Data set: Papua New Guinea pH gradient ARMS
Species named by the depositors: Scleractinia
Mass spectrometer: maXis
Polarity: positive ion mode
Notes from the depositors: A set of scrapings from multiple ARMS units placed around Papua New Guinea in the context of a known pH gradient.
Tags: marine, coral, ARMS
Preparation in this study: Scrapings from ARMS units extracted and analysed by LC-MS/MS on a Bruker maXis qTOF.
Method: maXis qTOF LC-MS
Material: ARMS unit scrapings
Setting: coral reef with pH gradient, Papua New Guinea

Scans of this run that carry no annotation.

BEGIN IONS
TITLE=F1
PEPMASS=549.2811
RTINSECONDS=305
133.9680 67
135.1130 87
186.9245 66
273.2361 82
279.8619 61
297.2504 61
310.8602 67
324.2082 55
333.0436 100
350.8805 90
355.1583 31
359.1942 34
364.9997 58
387.2077 82
388.2011 66
404.1845 96
433.1042 63
434.9078 36
457.8260 51
479.3699 76
482.8491 67
483.9167 64
485.1872 64
END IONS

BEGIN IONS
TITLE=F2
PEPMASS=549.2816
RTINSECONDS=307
98.9813 56
145.0948 54
159.0310 35
184.0727 84
197.1136 87
199.1249 84
207.0975 59
213.1122 51
221.1502 80
250.1101 55
263.1682 46
270.1424 48
291.1500 69
295.2188 87
318.9047 84
332.9597 75
337.1052 100
364.8929 35
368.8765 66
381.4038 73
386.9469 45
387.2210 82
388.2164 65
391.2101 59
394.8637 48
416.8250 49
425.7791 56
456.8466 37
463.2582 46
487.2361 56
493.2731 62
494.8302 92
505.3021 79
516.3312 61
547.2520 49
547.3079 42
END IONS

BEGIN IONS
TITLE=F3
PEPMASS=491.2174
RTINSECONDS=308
178.0822 32
196.0946 89
197.0952 16
205.1261 14
221.1256 100
222.1301 15
226.0688 17
252.0745 26
263.1130 15
264.1333 44
288.1128 18
297.1013 15
306.1209 14
316.1107 17
334.1357 19
337.1857 15
351.1419 16
362.1790 15
363.1447 84
364.1471 18
373.1267 16
388.2014 21
391.1432 36
400.1947 16
406.1552 25
407.1677 18
408.1662 31
414.1717 17
428.1821 20
440.2046 18
448.1661 49
457.2159 19
463.2091 29
473.1946 48
474.1847 17
475.1960 16
END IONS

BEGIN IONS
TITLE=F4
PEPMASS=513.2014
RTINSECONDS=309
104.1072 73
108.0881 88
119.0872 73
135.1130 65
141.0883 61
143.0858 57
149.1237 64
161.1312 65
163.9247 95
171.1163 57
173.1320 77
179.1754 63
193.1135 60
201.1297 83
231.2036 69
240.9270 56
259.2093 60
260.2067 63
292.8611 56
295.1543 63
296.1158 61
302.1429 64
305.2435 67
309.8575 61
342.8191 81
354.2438 61
378.3167 69
422.2226 67
422.4189 56
443.3490 93
444.9596 79
446.0476 75
480.2053 57
486.3453 100
487.1664 56
495.1762 69
END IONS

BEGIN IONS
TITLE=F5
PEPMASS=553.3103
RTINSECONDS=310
135.0482 55
139.1096 36
173.0927 29
242.0714 50
264.9084 28
269.1721 30
278.9737 54
283.1042 35
285.0531 36
288.9304 39
301.0714 30
330.9042 31
338.1296 43
345.1223 29
348.2982 26
350.8769 46
362.8699 33
377.0017 35
388.8720 33
391.1477 42
410.1643 35
411.8750 38
415.9159 30
418.7822 42
425.8906 33
434.1197 28
438.3013 31
441.0806 39
442.4945 42
447.9495 43
485.1610 26
491.1499 29
506.0815 39
511.9230 38
544.4489 34
551.2814 100
END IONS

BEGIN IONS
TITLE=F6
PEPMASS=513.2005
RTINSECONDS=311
129.0500 73
133.0943 93
145.1096 73
161.1315 61
175.1493 76
177.0112 68
185.1270 83
205.0925 67
241.1994 39
259.2065 53
260.2007 69
265.2070 49
280.0989 44
305.1015 63
310.8959 71
317.1417 52
327.8419 39
356.9015 59
368.2204 69
373.2519 43
381.9105 53
382.1750 43
393.1505 43
398.2694 63
407.1918 64
409.2505 68
454.2060 59
466.3404 47
471.1275 57
473.8139 48
474.2559 100
477.2033 59
494.3449 52
510.3536 44
511.1678 67
511.2892 49
END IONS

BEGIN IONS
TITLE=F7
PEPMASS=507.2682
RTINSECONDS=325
188.9107 62
192.0613 60
205.0580 48
213.1503 64
220.0686 100
259.0811 42
274.9265 55
277.0392 70
278.2032 59
313.8960 60
315.1561 44
329.2303 67
332.8731 55
340.9131 41
345.2112 73
372.8554 40
378.8474 71
378.9675 23
397.8480 48
407.2916 73
443.1522 44
445.1949 48
446.1949 60
504.2700 47
505.2805 53
END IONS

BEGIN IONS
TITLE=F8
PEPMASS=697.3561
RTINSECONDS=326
175.9530 40
199.0293 84
200.9516 95
220.9193 55
271.9739 100
288.9265 74
290.1015 37
294.9350 81
312.2544 37
355.2666 82
363.8860 52
368.0779 61
381.2327 92
407.1944 56
432.2343 47
466.8116 73
477.8714 69
497.2147 40
505.1230 52
550.4456 44
570.7780 65
591.1791 50
608.8063 73
671.7257 55
694.2880 74
695.3214 50
END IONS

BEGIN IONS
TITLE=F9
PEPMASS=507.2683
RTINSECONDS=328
107.9657 100
111.1151 47
179.1002 69
202.9168 61
211.9830 58
220.9307 68
247.1222 43
259.9490 57
260.7936 53
263.1967 66
279.1190 47
280.9474 77
290.9355 64
293.9850 53
296.1730 58
304.9087 70
306.9486 46
312.9611 77
314.8052 53
321.1933 65
325.6601 97
325.8613 53
340.9301 72
345.1840 59
348.1521 41
373.1768 85
388.2038 84
391.8433 39
421.2893 51
442.8322 45
447.8342 87
450.1831 66
484.8876 41
489.2447 51
503.5265 38
505.2384 95
END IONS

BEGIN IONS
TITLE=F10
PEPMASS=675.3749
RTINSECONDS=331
95.0938 19
107.9660 17
108.0888 20
117.0737 18
119.0827 19
121.0983 19
123.1124 15
127.0386 28
135.1175 17
145.0478 21
145.1021 18
149.1319 21
160.1197 18
161.1337 37
162.1306 28
163.1128 18
163.1534 30
171.1150 17
175.1482 18
175.9584 16
179.1460 19
189.1206 16
193.1631 18
241.1900 59
259.2026 63
260.2057 40
283.9485 19
330.1804 17
351.2538 46
351.4025 18
405.2173 22
421.1393 18
462.8431 24
519.8831 16
673.3378 100
673.4038 21
END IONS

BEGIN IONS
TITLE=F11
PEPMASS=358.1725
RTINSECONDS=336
90.9725 17
97.0268 17
98.0587 17
134.0231 18
147.0295 58
147.1179 21
156.0359 100
159.9961 17
170.9937 20
180.0286 18
191.0339 18
193.1187 22
196.1067 16
211.0456 22
214.9289 18
219.0273 34
219.0479 22
219.9560 19
221.0413 21
228.0567 35
235.1632 18
237.0574 36
269.9690 16
277.1416 53
278.1495 22
293.0567 32
296.9207 18
311.0694 21
312.0751 26
317.1749 26
328.1688 16
335.1870 18
335.2551 20
336.2032 17
339.0620 17
342.2255 17
END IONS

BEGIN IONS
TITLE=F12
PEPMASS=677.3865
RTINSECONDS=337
105.0677 15
107.0826 17
119.0805 18
123.1176 34
135.1197 19
138.1322 16
145.0469 14
149.1282 16
158.9607 17
159.1087 14
163.0609 39
173.1308 15
200.9584 22
219.1687 16
223.1435 13
233.2292 13
243.2059 21
253.1819 17
261.2166 100
262.2171 13
263.2231 17
269.2076 14
270.9869 11
278.8902 13
335.2544 21
336.2689 13
353.2628 33
437.2596 12
454.8325 18
483.8460 13
497.3168 12
509.2690 14
526.8943 11
562.2610 13
627.1361 13
638.3046 12
END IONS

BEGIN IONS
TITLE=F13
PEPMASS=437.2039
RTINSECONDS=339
119.0852 19
167.0665 18
188.9247 16
227.1308 13
228.9611 20
247.0265 16
252.8599 23
256.8982 17
259.0912 14
262.9173 18
263.9283 21
278.0941 12
303.1194 100
321.0310 13
321.1344 23
336.9236 27
351.3698 13
359.1760 13
369.1720 17
375.2270 10
377.2227 17
380.9815 20
384.8799 22
388.2843 11
390.1965 13
399.9115 11
402.3150 18
408.1763 19
430.9995 7
435.2574 19
435.3156 20
END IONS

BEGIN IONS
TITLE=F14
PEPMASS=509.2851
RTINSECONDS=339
140.1352 79
149.0535 45
179.1651 64
184.9059 88
215.0902 82
219.0251 73
224.9734 58
236.9191 71
266.1315 70
272.1296 59
293.2091 59
299.0173 71
321.1915 83
338.2327 76
339.1850 58
371.9380 38
375.2308 73
385.0283 51
385.9036 71
405.2223 58
422.2479 89
423.8813 38
439.1942 44
449.3076 50
464.1511 50
470.2639 100
494.3095 51
497.3185 61
END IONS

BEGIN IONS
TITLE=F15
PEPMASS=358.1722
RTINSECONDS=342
117.0693 15
130.9990 44
137.0374 17
138.0247 26
139.1094 15
147.0296 33
149.0088 33
156.0338 65
158.9969 26
161.0199 17
168.0368 15
170.9960 21
191.0232 16
196.1089 27
197.1146 32
205.1261 17
210.0502 15
215.0195 19
217.0426 21
219.0462 40
228.0570 37
233.0334 18
237.0582 17
268.1298 23
277.1342 100
293.0530 63
306.1437 16
311.0628 47
312.0715 15
313.0710 15
317.1787 82
318.1898 18
322.1864 16
335.1951 17
335.2543 24
349.6598 17
END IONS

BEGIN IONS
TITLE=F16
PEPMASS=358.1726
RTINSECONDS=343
97.0270 25
105.0740 22
107.0849 21
109.0982 25
113.9913 21
121.1014 30
131.0035 39
133.1033 22
138.0226 22
140.9821 21
143.0050 23
146.0291 24
147.0305 36
154.0314 26
156.0333 31
177.0851 28
182.0320 27
187.0988 28
195.1351 24
201.0068 37
202.0624 23
205.1151 30
217.0279 26
217.0481 21
220.9345 24
228.0548 42
237.0598 23
261.0204 23
275.0421 31
277.1360 100
293.0511 62
297.0655 27
311.0601 33
311.9598 21
335.1852 23
335.2545 24
END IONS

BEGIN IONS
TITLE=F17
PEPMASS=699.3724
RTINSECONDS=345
91.0507 72
147.1136 63
158.9688 60
161.1266 36
163.0522 69
175.0335 49
185.1361 60
199.1481 46
201.1556 77
219.1754 39
237.1858 37
257.1983 58
270.0125 63
288.9187 54
307.1940 52
311.2436 61
325.0086 59
335.8652 46
379.2007 39
395.2884 55
396.8212 43
401.0866 45
466.8479 41
468.7720 40
483.3358 45
499.1801 37
506.8933 48
508.9386 63
515.8447 58
517.0931 52
521.3241 100
563.7791 63
609.8207 37
625.3804 59
681.3723 40
697.3146 41
END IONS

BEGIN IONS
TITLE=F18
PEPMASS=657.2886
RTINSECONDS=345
158.9663 9
171.0672 8
195.0575 9
219.2107 11
237.2156 10
238.2321 10
281.0925 12
284.1170 9
293.1922 9
295.1178 8
299.1173 11
311.2611 9
312.2556 7
330.8977 8
343.1848 8
367.1216 9
368.2512 8
379.2007 9
380.8340 8
381.1429 15
384.8527 13
385.1456 12
390.9164 9
393.2967 8
457.2355 11
458.2276 10
467.1936 27
471.1623 10
472.1940 13
542.7333 10
553.2335 11
556.6990 9
613.2264 9
618.8528 11
643.2543 9
657.2819 100
END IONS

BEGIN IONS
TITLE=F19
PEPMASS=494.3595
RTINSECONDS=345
86.1061 9
93.0691 10
105.0665 10
111.1136 9
144.1045 11
171.0359 10
184.0729 73
185.0742 10
200.1266 11
209.0763 10
218.1454 9
225.1257 11
236.1510 100
237.1531 11
249.1456 11
257.0100 11
257.1057 9
283.1082 10
291.1341 9
313.1073 12
318.8845 10
320.9241 12
321.1952 11
335.2053 10
337.3513 14
344.1219 9
345.1268 12
389.2615 13
391.2391 13
394.7584 9
406.4012 9
461.2445 10
474.1911 11
476.3399 12
476.7211 11
491.3363 10
END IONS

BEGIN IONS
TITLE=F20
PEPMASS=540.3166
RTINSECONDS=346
99.0412 15
104.1083 36
105.9289 13
133.0831 21
146.9832 28
184.0729 43
199.1681 17
200.9584 13
267.0647 20
270.9852 13
295.1554 18
300.9449 18
328.3401 13
335.1658 12
335.2544 15
336.2525 14
370.7959 13
381.1649 15
384.9784 18
408.8409 21
425.2518 24
437.1938 14
441.2245 12
442.4837 14
451.5050 16
451.9999 14
481.2362 100
482.2461 44
483.2488 25
485.3821 13
507.9926 15
508.4951 17
524.3107 14
537.2985 22
537.3831 19
538.3020 18
END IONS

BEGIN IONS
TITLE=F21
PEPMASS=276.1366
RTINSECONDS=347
97.0276 17
98.9738 18
99.0411 19
99.9851 17
105.0693 21
109.1026 17
110.9732 21
112.0113 19
118.0235 22
119.0137 17
120.0263 23
122.1014 21
126.0227 23
130.9994 56
133.1032 22
134.9908 29
138.0229 20
142.0620 18
143.0849 18
147.0271 21
149.0115 62
149.0939 19
151.0136 17
152.0180 20
156.0357 100
164.0960 17
175.0310 19
191.0190 49
192.9371 17
193.0532 17
194.9373 39
198.0348 18
211.9844 21
212.9446 35
215.0145 22
240.1012 20
END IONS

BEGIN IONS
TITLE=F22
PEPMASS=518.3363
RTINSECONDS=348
104.1058 31
105.0661 9
109.0984 8
125.0001 9
146.9882 8
153.1267 6
173.0985 5
174.0214 6
181.0242 9
183.1997 9
184.0728 100
184.8006 5
185.0787 19
186.0771 9
190.1222 7
192.0508 8
206.9209 7
239.0532 6
249.1144 5
251.1257 7
258.1089 8
261.2133 5
264.1324 7
265.1393 6
305.1227 8
311.0613 7
313.8828 8
323.2067 8
335.2475 6
341.2374 7
405.1908 5
413.2588 5
430.2525 5
461.3090 6
483.3099 6
500.3206 11
END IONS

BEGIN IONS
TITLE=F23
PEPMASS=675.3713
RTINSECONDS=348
104.1136 62
107.9622 49
163.1464 44
173.1351 45
200.9433 56
285.0540 43
288.9177 58
301.9328 32
327.9216 61
333.1936 43
376.8445 45
376.8831 33
377.1150 34
380.1938 41
381.9070 65
388.9281 53
402.8785 49
404.9144 32
405.9041 35
454.9237 41
470.2386 29
531.8329 32
536.2851 100
538.2364 55
545.1613 43
550.9993 46
569.2270 34
589.1320 29
610.8439 36
628.3008 42
632.2280 56
642.2507 34
646.8082 33
673.3030 41
673.3495 49
673.3857 33
END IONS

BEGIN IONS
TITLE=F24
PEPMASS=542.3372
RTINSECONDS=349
104.1060 28
124.9977 5
184.0728 100
185.0764 8
258.1089 6
335.2578 3
481.2291 5
482.2309 5
524.3132 3
END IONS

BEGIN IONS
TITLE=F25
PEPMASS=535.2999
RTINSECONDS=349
158.9584 73
174.0866 72
174.9489 100
191.0999 61
207.1265 53
222.1490 64
259.0747 84
260.0815 59
315.1560 67
328.8909 53
349.2349 59
350.8919 56
354.1915 77
354.8735 77
364.2133 89
366.8954 67
373.1283 69
388.1621 50
404.4408 44
405.7627 95
411.2211 58
429.1663 73
447.1833 33
468.8487 28
476.8288 45
493.2473 69
517.2595 84
528.4772 30
533.1312 41
533.2736 75
533.3426 45
END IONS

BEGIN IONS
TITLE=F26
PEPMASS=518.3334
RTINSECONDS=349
104.1067 35
105.0699 9
105.1088 9
110.1003 9
125.0034 25
129.9852 9
151.1086 12
151.1477 8
158.9610 11
163.1129 13
163.1409 9
181.0371 13
184.0725 100
185.0737 29
186.0738 14
200.9718 8
258.1076 9
276.8902 8
280.8684 8
307.1625 8
318.1273 8
319.1576 15
379.1922 9
415.7739 9
423.1679 9
429.2605 59
430.2619 34
431.2894 11
457.2346 9
457.2643 9
458.2451 9
478.1508 12
500.3152 8
501.2667 9
501.3176 10
518.3395 17
END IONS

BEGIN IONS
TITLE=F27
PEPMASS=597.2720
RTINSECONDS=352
112.9874 15
158.9969 20
160.0019 12
167.0229 14
173.0105 22
177.0155 11
185.0035 12
203.0219 12
209.1110 14
215.0204 20
226.9451 11
230.9986 12
231.0198 11
266.9669 11
275.0424 44
276.0577 11
293.0527 100
294.0547 14
315.1628 45
316.1732 20
333.0443 11
333.1785 11
339.2330 13
346.8855 15
347.2451 12
371.1789 11
375.2543 26
403.9098 12
493.2310 11
495.2220 11
511.2734 14
534.3418 11
539.2526 11
551.2635 37
551.7657 13
566.3151 11
END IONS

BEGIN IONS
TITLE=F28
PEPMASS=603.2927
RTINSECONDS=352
147.1161 13
151.0332 13
185.0495 12
204.1447 13
209.0419 12
228.9945 13
230.9944 12
240.0080 11
248.9981 18
250.0356 14
269.9996 13
312.8469 12
321.2097 13
336.2156 13
341.0623 13
362.8975 14
375.2506 100
375.3083 14
375.6620 12
376.2515 65
391.2630 12
398.8778 12
418.2827 12
421.2430 12
444.2307 18
535.2865 96
535.7321 12
536.2900 40
537.3047 13
556.2393 11
557.2676 19
559.2615 12
583.2581 13
601.2209 14
601.2322 13
601.2499 15
END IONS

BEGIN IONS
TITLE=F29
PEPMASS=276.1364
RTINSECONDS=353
91.0583 14
95.0825 24
97.0664 12
98.9759 13
105.0171 17
105.0669 15
107.0851 14
115.0436 14
117.0697 19
119.0158 14
119.0836 23
121.0962 12
128.0392 12
129.0682 20
131.0005 100
133.0554 12
140.0080 13
147.1136 17
148.0493 16
149.0091 39
156.0338 13
163.1107 13
167.0203 26
169.1024 13
177.0121 13
185.1280 14
187.0719 15
191.0202 26
194.9336 45
197.1031 13
211.0470 18
212.9455 20
214.0932 12
215.0261 13
219.0193 13
274.2543 22
END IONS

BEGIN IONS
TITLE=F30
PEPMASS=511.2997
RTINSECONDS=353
93.0640 30
97.1017 24
104.1115 25
105.0671 24
109.1046 24
121.1016 29
123.1128 28
133.0990 24
135.0832 24
143.0909 29
145.1073 25
147.1088 25
149.0949 37
159.1119 24
163.1463 29
171.1178 26
173.1357 49
175.1490 100
185.0386 32
185.1009 27
185.1326 65
197.0975 25
216.0721 29
241.1962 67
242.1908 41
259.2021 48
266.1804 27
277.2151 26
324.8401 25
351.3625 32
372.2569 25
375.1462 25
412.8703 26
413.1615 25
450.7983 34
454.2318 29
END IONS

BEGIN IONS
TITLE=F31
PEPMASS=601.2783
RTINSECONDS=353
107.0830 9
115.0351 8
135.0740 9
158.9613 9
159.0040 8
182.2177 7
185.1388 8
212.9774 10
221.1541 10
249.0026 10
250.0050 7
251.0026 8
289.0326 10
293.1309 7
295.1994 9
315.1179 9
342.0522 9
347.0748 7
357.2377 10
373.6675 7
375.2502 100
375.3357 8
376.2548 39
377.2809 9
391.2628 8
411.1816 8
417.2411 7
431.2023 9
431.2601 9
450.7687 10
467.2842 10
516.5367 8
535.2299 14
535.2908 12
536.3222 10
599.2581 13
END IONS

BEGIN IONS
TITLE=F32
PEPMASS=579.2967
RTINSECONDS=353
123.1157 12
137.1288 15
147.1151 14
148.9904 14
149.1312 38
158.9136 17
175.1126 12
175.1573 13
178.1703 13
187.1462 14
190.9985 14
201.1613 15
206.1514 13
220.9261 16
221.0238 12
226.1721 13
236.1418 13
243.2112 22
261.2207 100
262.2231 26
279.2271 15
289.1747 12
296.1474 13
300.0474 13
300.0784 12
335.2534 13
349.2282 12
353.2628 27
412.8460 13
413.1736 12
421.1692 14
433.2297 12
443.0861 12
511.2885 62
512.2985 34
517.1204 12
END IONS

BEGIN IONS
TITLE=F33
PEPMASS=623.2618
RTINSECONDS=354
175.0783 72
227.9595 55
247.0548 75
257.1089 97
262.2144 68
270.9852 72
271.0175 80
287.1476 74
288.9277 82
317.9080 89
325.0123 62
330.8471 68
335.1908 71
335.2528 86
336.2155 58
338.1011 82
343.0150 71
343.0280 63
343.1369 71
353.2827 66
353.9226 62
354.2672 62
368.9008 82
384.9075 77
393.1823 63
415.7748 60
459.1356 63
468.8842 57
499.2691 71
500.3859 80
501.5396 89
511.2986 68
521.7469 57
523.9677 100
582.1624 63
621.2335 74
END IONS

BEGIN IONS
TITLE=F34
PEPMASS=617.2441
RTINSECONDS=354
123.9445 56
136.9191 56
180.0961 57
194.9381 51
246.9641 66
262.9161 66
264.9691 100
267.1196 47
279.0343 71
282.9831 49
289.0461 47
294.2393 50
300.9824 48
315.1779 62
317.1916 50
325.9351 43
329.1696 67
330.1705 49
333.9495 44
337.2709 51
341.1858 50
343.0152 53
349.1873 54
350.2037 51
373.2406 44
391.2234 49
413.8495 46
421.2223 43
452.8077 64
455.4500 66
455.9810 69
535.2989 44
536.2802 56
555.9199 49
558.1886 59
581.2216 46
END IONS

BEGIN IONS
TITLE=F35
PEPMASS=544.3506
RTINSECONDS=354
104.1094 6
165.0481 6
166.0596 8
184.0733 100
184.1021 19
185.0737 17
186.0768 6
226.9509 6
232.9930 6
233.1662 8
258.9534 9
262.2207 8
288.9289 8
292.9012 12
297.1721 10
305.1398 7
306.2010 6
312.0445 6
324.2734 6
325.1915 7
342.9215 5
348.9788 4
352.9047 4
362.2680 5
419.8997 7
433.1342 8
469.4314 4
470.8856 8
475.1188 4
479.1313 7
482.7014 4
483.2612 6
497.1765 8
526.3116 7
527.3303 7
542.2278 7
END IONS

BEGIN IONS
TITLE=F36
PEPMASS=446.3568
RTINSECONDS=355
123.0840 35
139.1450 50
144.1028 38
158.9662 43
163.1081 33
175.0256 37
221.0556 28
222.9391 43
223.1710 19
226.2169 38
236.1503 79
236.1936 36
237.1642 34
255.0832 27
256.9110 31
265.1714 30
280.9123 27
285.1208 34
285.2391 100
306.9084 27
311.1697 25
312.9135 31
326.2835 24
334.0329 24
342.9818 46
359.2628 44
379.2005 33
381.2496 26
389.2103 20
389.2614 37
393.3399 29
399.2829 26
415.8436 21
417.1799 42
427.3137 31
428.3410 26
END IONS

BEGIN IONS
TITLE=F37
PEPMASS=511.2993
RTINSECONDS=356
132.0995 59
133.0826 78
149.0216 91
175.1569 71
185.1303 74
186.1363 57
187.1368 65
191.1053 60
241.1849 60
248.0124 49
259.2074 85
277.1021 66
278.1400 56
282.8866 44
311.9385 81
328.2126 62
328.8764 63
333.9160 54
335.2520 84
372.1985 85
382.1938 66
387.0140 44
389.2293 51
391.1753 35
397.1693 76
399.8511 100
405.1375 44
405.8950 41
437.0564 51
447.3516 46
459.2326 54
468.1723 87
476.2466 66
508.2822 40
509.2745 68
509.3552 62
END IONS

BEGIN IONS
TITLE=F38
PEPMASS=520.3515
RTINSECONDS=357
110.1044 3
124.9966 7
162.1128 4
184.0726 100
185.0756 17
185.1381 5
186.0776 6
205.1932 3
207.1755 4
217.2021 3
236.1455 4
239.3015 3
246.2308 4
263.2339 4
337.2738 3
389.2249 4
415.2825 5
431.2701 4
443.2522 3
445.1775 3
475.2867 3
502.3289 5
END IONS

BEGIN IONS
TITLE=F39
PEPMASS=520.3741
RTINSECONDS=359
100.1073 10
105.0679 8
107.0828 9
107.9640 10
117.0651 11
121.0608 11
144.1020 19
145.1022 10
150.9667 11
159.1140 9
164.1541 9
174.1496 9
175.1122 11
184.0723 100
185.0779 16
210.9795 8
218.1381 12
219.0306 8
232.9227 10
236.1479 31
237.1470 9
245.2214 9
246.2353 11
254.8952 10
258.1177 9
313.1559 8
366.1767 11
414.0307 13
423.1187 11
427.1443 10
431.2694 10
437.3602 8
439.5104 11
502.3321 12
502.3619 10
518.1198 10
END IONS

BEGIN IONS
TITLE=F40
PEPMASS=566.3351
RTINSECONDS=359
103.9590 9
104.1055 30
105.1148 8
107.0848 7
107.1013 9
135.0806 9
146.9805 29
157.0995 8
166.0696 7
174.1601 7
176.9844 8
184.0720 40
198.1154 8
226.9456 8
231.0645 7
287.1234 9
292.1429 8
297.8238 6
339.2614 7
361.2750 18
362.2924 12
363.2763 7
367.2161 7
383.2515 20
407.2112 6
428.7953 8
452.8659 8
463.2375 8
507.2474 100
507.6004 7
508.2483 27
509.2581 17
538.8352 7
547.9327 9
553.7949 9
564.3120 7
END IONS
